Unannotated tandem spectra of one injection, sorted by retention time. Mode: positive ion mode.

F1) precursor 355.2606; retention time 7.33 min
97.1046 6
109.0984 9
159.1114 6
265.2504 15
315.1576 7
331.2940 9
334.1721 7
338.2981 6
353.2592 9
355.2609 100

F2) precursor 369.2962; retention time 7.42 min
188.1566 1
227.0491 1
232.0502 2
247.0626 1
269.0973 2
277.2507 2
328.0492 1
367.2115 1
367.2864 1
369.2955 100

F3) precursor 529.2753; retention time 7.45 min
82.0655 1
119.0847 1
221.0709 1
239.1530 1
317.2493 1
361.2624 1
409.3345 1
410.3323 1
449.3850 1
529.2781 100

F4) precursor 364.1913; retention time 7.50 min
303.2285 5
321.1517 12
322.1521 7
323.1745 5
337.1528 5
339.1812 6
341.1793 100
342.1798 23
343.1819 5
362.2689 5

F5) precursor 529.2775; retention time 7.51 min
89.0602 3
133.0889 5
195.1169 3
239.1495 14
344.3237 6
409.3387 3
449.3834 47
450.3874 21
451.3924 4
529.2783 100

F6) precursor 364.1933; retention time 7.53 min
151.0205 9
217.0370 12
303.2350 7
321.1475 8
323.1626 7
325.1732 7
341.1743 100
342.1747 26
343.1802 13
364.1942 14

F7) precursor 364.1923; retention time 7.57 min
140.1541 6
191.0061 7
231.1667 6
276.1268 8
299.1320 8
321.1536 8
339.1634 6
341.1764 100
342.1771 20
364.1954 14

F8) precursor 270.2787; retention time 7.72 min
83.0869 8
123.1181 7
127.1465 6
131.0698 10
167.1468 9
211.1967 6
213.1727 9
229.2207 22
243.2189 8
270.2758 100

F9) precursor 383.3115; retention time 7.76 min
135.0795 2
153.0009 2
205.1964 2
241.0645 2
257.1408 3
338.1928 2
338.3387 12
339.3508 2
381.2956 8
383.3108 100

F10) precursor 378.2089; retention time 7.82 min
127.1130 10
199.0419 11
241.0685 12
278.2107 10
280.0848 10
353.1703 18
355.1952 100
356.1917 33
357.1849 18
378.2130 13

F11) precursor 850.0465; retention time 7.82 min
227.9250 8
319.9250 10
357.9444 7
523.9423 7
583.9719 7
675.9717 15
807.9964 100
809.0040 25
847.4899 7
850.0424 24

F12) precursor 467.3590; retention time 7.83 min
97.1018 31
161.0904 13
347.1985 15
407.3288 100
408.3340 35
409.3412 12
421.3434 14
447.3172 15
465.3180 67
467.3550 50

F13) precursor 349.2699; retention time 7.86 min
163.1161 6
178.0822 4
186.1663 5
277.1400 4
293.1339 5
347.2177 4
349.2698 100

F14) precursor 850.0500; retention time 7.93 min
175.9861 10
179.0681 6
183.9980 6
320.9149 6
482.2022 6
675.9798 8
676.9837 11
807.9999 100
809.0090 17
847.5670 9

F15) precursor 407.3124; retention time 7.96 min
211.1720 7
343.1897 11
344.2011 9
361.1981 9
367.1892 12
368.1960 8
378.9280 8
381.2256 7
385.2410 8
407.3087 100

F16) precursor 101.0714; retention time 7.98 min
100.0746 27
100.1076 12
100.9496 16
101.0025 11
101.0714 100

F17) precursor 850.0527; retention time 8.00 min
208.1385 14
299.9312 12
319.9351 16
359.9551 11
472.9616 13
543.9678 16
675.9882 30
808.0076 100
808.9964 22
850.0485 31

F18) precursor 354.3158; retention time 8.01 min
97.0126 24
147.0813 61
181.0872 20
245.2247 21
313.2949 50
331.2366 23
331.3011 99
332.3019 34
348.1568 26
354.3193 100

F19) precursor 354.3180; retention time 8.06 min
169.0471 12
169.1603 14
203.0229 11
225.0987 12
238.1813 16
289.2561 14
307.2660 14
331.2999 100
332.3043 19
354.3166 83

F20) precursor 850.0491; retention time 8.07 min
109.1054 10
246.9191 13
248.1615 13
291.9390 10
319.9308 11
655.9739 13
675.9773 32
808.0003 100
809.0135 27
809.9972 10

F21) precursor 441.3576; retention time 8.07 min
97.0628 16
141.0930 17
152.1546 15
165.0753 12
195.0970 13
242.0704 13
296.2881 12
312.1640 12
405.2927 12
441.3589 100

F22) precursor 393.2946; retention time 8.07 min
174.9853 14
223.0971 12
264.0482 13
293.0977 10
337.1050 14
349.1921 11
351.1904 10
369.2053 31
372.1968 14
393.2972 100

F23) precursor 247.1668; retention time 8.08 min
124.0881 100
125.0911 11
189.1184 3
247.1686 56

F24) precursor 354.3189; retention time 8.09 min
95.0861 21
117.0743 23
173.0377 18
253.2824 30
256.0667 29
275.2811 19
307.2639 18
331.2964 51
333.2880 32
354.3179 100

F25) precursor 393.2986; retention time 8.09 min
149.0141 42
167.1862 57
191.0557 30
199.0353 53
255.2271 34
285.2605 31
370.2133 45
391.2145 58
391.2443 100
391.2832 31

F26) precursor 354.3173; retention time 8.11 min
111.1185 26
147.0848 20
195.1069 32
265.1041 26
307.2670 22
311.0981 25
313.2834 20
331.3015 100
332.3030 28
352.2271 29

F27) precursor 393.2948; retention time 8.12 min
166.0108 10
167.0296 11
181.0236 13
195.1255 15
287.1176 11
290.2389 9
353.2684 8
359.0643 8
391.2816 10
393.3007 100

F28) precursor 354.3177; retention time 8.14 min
95.0188 18
126.1366 24
149.1005 21
171.1376 16
180.0553 23
192.1446 24
313.2919 18
331.3045 100
332.3012 56
354.3175 79

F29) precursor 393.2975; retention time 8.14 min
118.0845 9
149.0202 16
198.0108 9
201.0011 12
229.1263 12
335.1974 11
354.2911 11
377.3566 9
391.2051 15
393.2961 100

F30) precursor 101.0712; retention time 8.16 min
100.9502 12
101.0714 100
101.2678 3

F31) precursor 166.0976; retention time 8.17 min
124.0824 21
141.9735 15
142.9654 14
166.0949 100

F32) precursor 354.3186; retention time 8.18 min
109.0971 25
110.0695 27
121.0670 21
131.0894 20
148.0877 26
267.1196 19
277.1815 19
331.3006 80
332.2979 36
354.3175 100

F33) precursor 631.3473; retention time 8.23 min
225.0486 6
299.0549 4
315.1151 3
355.0685 4
356.0592 3
371.1049 5
511.4142 5
512.3983 5
513.3939 3
631.3455 100

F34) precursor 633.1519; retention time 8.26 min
223.0722 8
283.0583 7
357.0707 7
372.1065 11
373.0987 14
375.0874 7
543.3144 12
551.4389 12
631.3474 24
633.1494 100

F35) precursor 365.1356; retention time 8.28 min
121.0554 12
228.0397 12
248.1014 12
305.1364 13
306.2486 18
363.0233 12
363.1786 20
363.2436 13
363.2887 15
365.1303 100

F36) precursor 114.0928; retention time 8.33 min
114.0913 100

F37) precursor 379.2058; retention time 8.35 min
176.9637 10
188.1533 12
193.0839 12
201.1532 16
276.0199 12
283.2618 13
318.8202 14
377.2256 30
377.3013 13
379.2052 100

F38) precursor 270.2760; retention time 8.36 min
197.0772 14
211.0956 12
211.2123 14
251.2277 12
270.2772 100

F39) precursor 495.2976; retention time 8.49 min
183.0646 3
191.1057 4
200.1982 4
253.1337 3
263.1662 3
271.2213 4
331.2177 4
437.1875 4
479.3732 3
495.3001 100

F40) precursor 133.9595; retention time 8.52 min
105.9530 12
121.9657 14
123.9640 100
133.9583 8

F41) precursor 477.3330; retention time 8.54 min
108.0893 18
209.0872 17
237.1078 15
286.8968 14
439.0895 12
459.3597 14
459.4331 17
462.4301 30
475.3669 27
477.3363 100

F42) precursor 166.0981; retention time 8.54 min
124.0844 100
125.0793 31
139.9798 24
142.9672 35

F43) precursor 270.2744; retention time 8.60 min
93.0426 13
94.0714 20
97.0978 21
111.0835 20
167.1394 15
184.0674 16
189.1132 15
197.0795 18
237.2197 13
270.2779 100

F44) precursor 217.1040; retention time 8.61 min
101.0562 30
157.1251 15
217.1036 100

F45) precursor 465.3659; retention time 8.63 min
189.1656 11
218.1822 7
236.2289 8
252.0447 12
265.1320 10
316.1924 12
337.2831 8
405.2165 7
420.2905 8
465.3699 100

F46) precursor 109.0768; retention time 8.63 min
98.9497 68
109.0748 100

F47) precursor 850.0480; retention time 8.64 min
175.9900 6
228.9146 6
339.9345 5
451.9494 6
675.9847 8
676.9865 6
695.9982 5
807.9991 100
809.0037 17
850.0417 26

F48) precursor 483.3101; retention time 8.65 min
129.0827 14
178.0914 11
209.0755 13
311.1042 13
341.2668 22
399.3163 12
464.4436 8
481.2005 14
481.2634 16
483.3079 100

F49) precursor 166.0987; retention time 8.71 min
125.0826 13
166.0985 100

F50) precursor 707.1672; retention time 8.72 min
117.0919 11
175.1297 11
203.1242 8
297.0794 11
337.1046 32
373.1025 7
579.9878 7
704.5300 8
705.4794 7
707.1686 100

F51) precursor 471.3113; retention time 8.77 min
97.1102 19
111.0835 19
112.1203 14
123.0412 16
172.1190 11
177.1256 17
307.1042 13
339.1436 14
469.3108 12
471.3160 100

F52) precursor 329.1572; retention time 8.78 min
98.9813 12
163.9822 13
211.1035 13
223.1199 25
275.2012 12
327.1661 13
327.2541 10
329.1553 100

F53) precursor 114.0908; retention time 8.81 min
114.0914 100

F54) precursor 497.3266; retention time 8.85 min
109.0790 82
193.1211 72
193.1593 89
249.0852 100
285.8192 76
310.1344 72
327.2521 72
360.2201 65
495.4757 65
495.8186 66

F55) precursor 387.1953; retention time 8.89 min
107.0852 12
229.2179 10
275.0631 13
284.1500 15
319.1488 15
327.0723 10
385.1584 14
385.2471 50
385.2889 17
387.1987 100

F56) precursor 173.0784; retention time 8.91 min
114.2128 5
114.5246 5
173.0763 100

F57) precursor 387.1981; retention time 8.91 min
124.1200 28
153.0921 19
159.1201 18
221.2280 14
267.1162 18
331.1964 17
339.3422 21
341.1936 19
385.2469 77
387.1937 100

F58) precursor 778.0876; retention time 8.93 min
203.1245 16
251.9870 12
269.0313 13
290.9238 12
444.2398 15
693.9899 100
694.9943 31
736.0355 42
737.4979 15
778.0949 60

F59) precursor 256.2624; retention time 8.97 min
137.0915 14
139.0678 5
167.1398 23
177.0956 22
179.1017 18
221.1199 19
256.2586 100

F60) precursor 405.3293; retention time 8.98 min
245.0333 9
277.1258 10
287.1516 10
346.2351 11
371.2146 13
382.0532 13
402.3091 7
403.1945 12
403.2714 8
405.3342 100

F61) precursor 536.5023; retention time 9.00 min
115.0739 33
116.0615 32
234.1775 31
263.2574 31
279.2277 32
280.2610 75
281.2970 59
282.2796 100
489.8031 69
536.4946 91

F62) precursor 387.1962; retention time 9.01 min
158.0843 18
309.2009 18
311.2018 17
331.2229 15
342.1926 16
344.2185 25
345.2206 22
385.0710 15
385.2599 55
387.1989 100

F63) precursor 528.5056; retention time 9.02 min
236.2321 80
246.1500 32
250.2561 38
251.2565 33
282.2793 57
283.2762 49
286.2987 34
509.4661 40
510.4857 100
511.4936 33

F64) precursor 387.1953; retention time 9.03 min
121.0988 18
187.0925 16
191.1766 15
217.1940 14
326.1210 15
327.2082 19
341.2042 13
385.2549 29
385.3528 13
387.1979 100

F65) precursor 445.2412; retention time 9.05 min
97.0998 30
107.0872 37
109.0622 42
115.0788 37
149.0214 30
177.1676 38
267.1141 35
281.1297 40
443.3280 100
445.2416 91

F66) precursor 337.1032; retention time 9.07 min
107.9673 4
109.1013 4
212.1983 6
221.1465 4
231.1279 4
303.3116 4
321.3140 7
335.1837 5
335.2144 6
337.1038 100

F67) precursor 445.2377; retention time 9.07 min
115.0429 16
148.9902 13
153.0985 14
203.1227 24
204.1315 14
217.1507 26
301.2086 14
329.2896 20
443.3264 46
445.2345 100

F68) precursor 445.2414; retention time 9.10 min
99.1126 17
121.0446 23
149.0205 28
307.1888 16
307.2598 11
353.2048 14
400.2392 25
443.3018 30
443.3302 60
445.2394 100

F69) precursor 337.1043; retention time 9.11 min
135.1160 5
153.1323 4
162.9900 5
165.0911 5
184.1650 4
193.1835 4
205.1187 5
281.1354 4
335.1785 5
337.1031 100

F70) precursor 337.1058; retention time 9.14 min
165.0379 7
249.1100 5
277.2363 5
279.0728 4
303.3043 4
307.1138 5
321.2484 5
321.3131 12
335.2205 5
337.1024 100

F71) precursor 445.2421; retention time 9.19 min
113.0630 14
120.0631 23
149.0309 26
149.0471 27
167.0306 30
361.2398 13
399.2450 31
443.2870 26
443.3439 24
445.2404 100

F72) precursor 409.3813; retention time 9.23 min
163.1442 9
189.1642 6
203.1797 7
205.1954 9
215.1779 5
217.1931 7
245.2265 8
259.2389 6
299.2740 8
409.3813 100

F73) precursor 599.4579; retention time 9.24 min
97.0252 8
124.0873 8
183.1169 7
239.1822 7
261.1642 7
291.1226 6
325.2711 6
411.3647 100
412.3666 27
413.3719 15

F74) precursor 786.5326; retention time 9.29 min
123.0904 39
124.0866 100
429.2730 18
439.1978 28
495.2499 20
496.2656 38
607.3831 20
663.4520 95
664.4486 33
786.5392 19

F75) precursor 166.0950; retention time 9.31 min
166.0596 20
166.0993 100
166.1909 5

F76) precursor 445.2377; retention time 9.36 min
130.0870 27
179.1024 17
248.1374 18
339.1703 14
385.2884 18
427.2226 22
443.2173 16
443.2941 13
443.3804 20
445.2373 100

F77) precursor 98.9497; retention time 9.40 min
80.9388 30
98.9517 100

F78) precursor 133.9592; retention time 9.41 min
105.9554 25
121.9590 8
122.9629 34
123.8465 4
123.9640 100
124.9663 16

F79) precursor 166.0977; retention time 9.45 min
124.0885 10
166.0970 100

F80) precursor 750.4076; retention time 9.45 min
117.0928 5
331.1493 5
693.3553 15
694.3666 5
695.3511 9
709.3796 100
710.3901 46
711.3842 43
712.3822 15
713.3901 6

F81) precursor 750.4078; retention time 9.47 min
157.1228 5
233.1708 6
331.1487 6
693.3528 20
694.3488 6
708.0224 5
709.3793 100
710.3888 44
711.3782 39
712.3900 10

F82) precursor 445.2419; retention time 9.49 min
109.0644 24
123.0814 19
141.1581 14
237.2257 17
399.2309 13
429.0786 16
443.2951 14
445.2372 100

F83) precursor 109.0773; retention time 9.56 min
80.9427 22
98.9478 13
100.9486 27
109.0758 100

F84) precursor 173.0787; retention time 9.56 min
172.1670 12
172.2434 5
173.0761 100

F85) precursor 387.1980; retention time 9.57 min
181.0911 22
195.1031 19
297.8327 14
328.9909 14
331.2238 17
339.3574 20
341.1984 16
385.2023 21
385.2556 71
387.1987 100

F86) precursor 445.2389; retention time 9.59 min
97.1024 19
130.0830 19
179.0704 18
304.9731 13
383.9801 10
399.2218 28
443.1140 14
443.2619 12
443.3493 15
445.2434 100

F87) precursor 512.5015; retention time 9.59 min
109.1021 32
142.9390 29
223.1291 53
256.2646 68
266.2788 34
284.2899 35
305.2848 35
469.3849 33
494.4975 100
495.5128 34

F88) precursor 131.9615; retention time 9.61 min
89.0463 6
103.9544 17
121.9654 100
123.9639 4
131.9622 10

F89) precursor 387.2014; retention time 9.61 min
137.0976 9
169.0458 6
177.0899 9
205.1575 6
341.1963 18
342.1929 8
351.1993 11
385.2097 9
385.2848 7
387.2003 100

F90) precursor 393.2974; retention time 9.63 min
123.1209 13
149.0231 12
151.0924 12
165.0916 10
167.0707 15
229.1549 14
263.1231 11
288.2323 16
373.2096 16
393.2989 100

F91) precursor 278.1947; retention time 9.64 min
91.0529 31
121.1027 100
192.1101 15
221.1219 22
256.0591 42

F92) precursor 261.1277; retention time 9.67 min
152.0441 21
221.1012 32
246.0173 5
259.1382 17
261.1263 100

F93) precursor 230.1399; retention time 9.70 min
148.0870 79
171.0641 100

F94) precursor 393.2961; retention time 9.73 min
119.0567 12
169.0420 10
205.0587 11
242.1491 11
259.2029 11
293.1410 12
333.2944 18
377.2705 13
391.1068 12
393.2990 100

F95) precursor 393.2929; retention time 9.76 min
195.0947 14
241.8587 15
297.2130 11
391.1805 9
391.2527 18
391.3112 10
393.2986 100

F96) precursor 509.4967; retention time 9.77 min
89.0685 10
226.2171 100
244.2222 40
253.2606 13
254.2450 66
281.2975 14
282.2775 42
299.3034 14
310.3108 13
509.4931 41

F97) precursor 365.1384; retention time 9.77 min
127.0692 15
168.0616 14
171.1137 12
173.1541 16
193.0827 21
237.1104 13
305.2667 18
346.2587 23
363.2301 16
365.1408 100

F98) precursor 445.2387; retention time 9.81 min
157.0826 13
231.1000 17
297.1652 11
386.0250 11
430.3053 9
443.1906 6
443.3304 26
445.2375 100

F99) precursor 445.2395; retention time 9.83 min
84.0867 7
223.0930 6
241.1524 7
341.1741 10
360.2784 8
399.2349 16
400.2634 7
429.1549 7
443.3478 10
445.2390 100

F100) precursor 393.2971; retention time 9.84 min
165.0894 20
299.2093 21
325.1320 13
335.1858 15
353.1866 15
374.3785 17
375.1744 27
376.2603 14
391.2719 17
393.2970 100

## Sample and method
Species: Homo sapiens
MS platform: maXis
Preparation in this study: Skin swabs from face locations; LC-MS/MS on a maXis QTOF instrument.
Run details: treatment: Colgate facial cleanser; time: day 14, 88 hours after use; material: facial skin swab
Study: Colgate facial cleanser longitudinal study Skin samples
Tags: Facial cleanser, skin, temporal
